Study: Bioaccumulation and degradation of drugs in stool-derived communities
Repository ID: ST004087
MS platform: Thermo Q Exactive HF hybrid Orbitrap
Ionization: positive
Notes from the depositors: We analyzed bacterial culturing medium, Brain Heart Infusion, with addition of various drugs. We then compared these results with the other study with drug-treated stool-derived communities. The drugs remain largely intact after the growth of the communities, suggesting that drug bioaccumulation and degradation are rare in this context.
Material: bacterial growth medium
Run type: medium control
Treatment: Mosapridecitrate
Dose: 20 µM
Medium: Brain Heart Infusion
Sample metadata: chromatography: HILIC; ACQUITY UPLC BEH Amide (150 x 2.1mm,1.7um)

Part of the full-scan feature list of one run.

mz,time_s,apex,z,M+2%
91.554,165,1.7e6,-,-
251.150,165,1.6e6,-,-
559.327,165,1.0e6,1,-
338.135,165,9.5e5,-,-
391.235,165,9.2e5,-,-
516.267,165,9.2e5,-,-
393.250,165,8.6e5,-,-
471.257,165,8.3e5,-,-
284.122,165,7.4e5,-,-
430.302,165,7.1e5,-,-
386.203,165,6.9e5,-,-
223.155,165,5.8e5,-,-
406.183,165,5.2e5,-,-
354.079,165,4.9e5,-,-
377.221,165,4.9e5,-,-
424.193,165,4.7e5,-,-
567.275,165,4.7e5,-,-
91.803,165,4.6e5,-,-
382.161,165,3.3e5,-,-
310.140,165,3.0e6,-,-
157.097,165,2.1e6,-,-
595.320,165,1.7e6,-,-
416.287,165,1.5e6,1,-
478.230,165,1.4e6,-,-
316.150,165,1.4e6,-,-
275.135,165,1.2e6,-,-
129.102,165,1.1e6,-,-
322.143,165,8.2e5,-,-
64.702,165,8.1e5,-,-
218.114,165,8.0e5,-,-
474.329,165,5.8e5,-,-
638.423,165,5.6e5,-,-
235.119,165,5.4e5,-,-
447.209,165,4.7e5,-,-
64.703,165,4.6e5,-,-
227.139,165,4.4e5,-,-
476.262,165,4.4e5,-,-
240.171,165,4.3e5,-,-
288.167,165,4.3e5,-,-
661.286,165,4.1e5,-,-
475.252,165,3.9e5,-,-
319.715,165,3.6e5,-,-
292.103,165,3.3e5,-,-
359.265,165,4.4e6,-,-
573.315,165,2.6e6,1,-
231.111,165,1.9e6,-,-
543.277,165,1.6e6,1,-
263.114,165,1.5e6,-,-
659.336,165,1.3e6,-,-
375.239,165,1.1e6,-,-
562.272,165,9.4e5,-,-
328.198,165,8.7e5,-,-
295.249,165,7.4e5,-,-
291.666,165,7.2e5,-,-
279.145,165,5.9e5,-,-
326.134,165,5.6e5,-,-
182.985,165,5.2e5,-,-
496.761,165,5.1e5,-,-
502.323,165,4.6e5,-,-
457.242,165,4.5e5,-,-
345.140,165,4.2e5,-,-
611.315,165,4.0e5,-,-
484.241,165,3.3e5,-,-
336.228,166,3.6e6,-,-
437.251,166,3.4e6,-,-
345.250,166,2.7e6,-,-
360.150,166,2.5e6,-,-
422.250,166,2.0e6,-,-
357.250,166,1.8e6,-,-
557.366,166,1.4e6,-,-
287.117,166,1.3e6,-,-
687.333,166,1.3e6,2,-
179.128,166,1.1e6,-,-
446.224,166,9.9e5,-,-
254.648,166,6.4e5,-,-
253.129,166,5.9e5,-,-
193.132,166,5.9e5,-,-
655.365,166,3.8e5,-,-
97.040,166,3.3e5,-,-
465.165,166,4.5e6,1,-
334.161,166,4.3e6,1,-
374.689,166,4.1e6,2,-
142.098,166,3.5e6,-,-
253.093,166,3.0e6,-,-
368.230,166,3.0e6,-,-
233.150,166,1.6e6,-,-
653.362,166,1.5e6,-,-
722.317,166,1.3e6,1,-
357.188,166,1.3e6,-,-
304.161,166,1.2e6,-,-
432.208,166,1.0e6,-,-
170.165,166,8.8e5,-,-
385.256,166,7.4e5,-,-
601.319,166,4.6e5,-,-
274.176,166,3.8e5,-,-
168.049,167,4.5e6,-,-
149.027,167,3.9e6,-,-
376.172,167,2.8e6,-,-
231.098,167,2.7e6,-,-
364.162,167,1.9e6,-,-
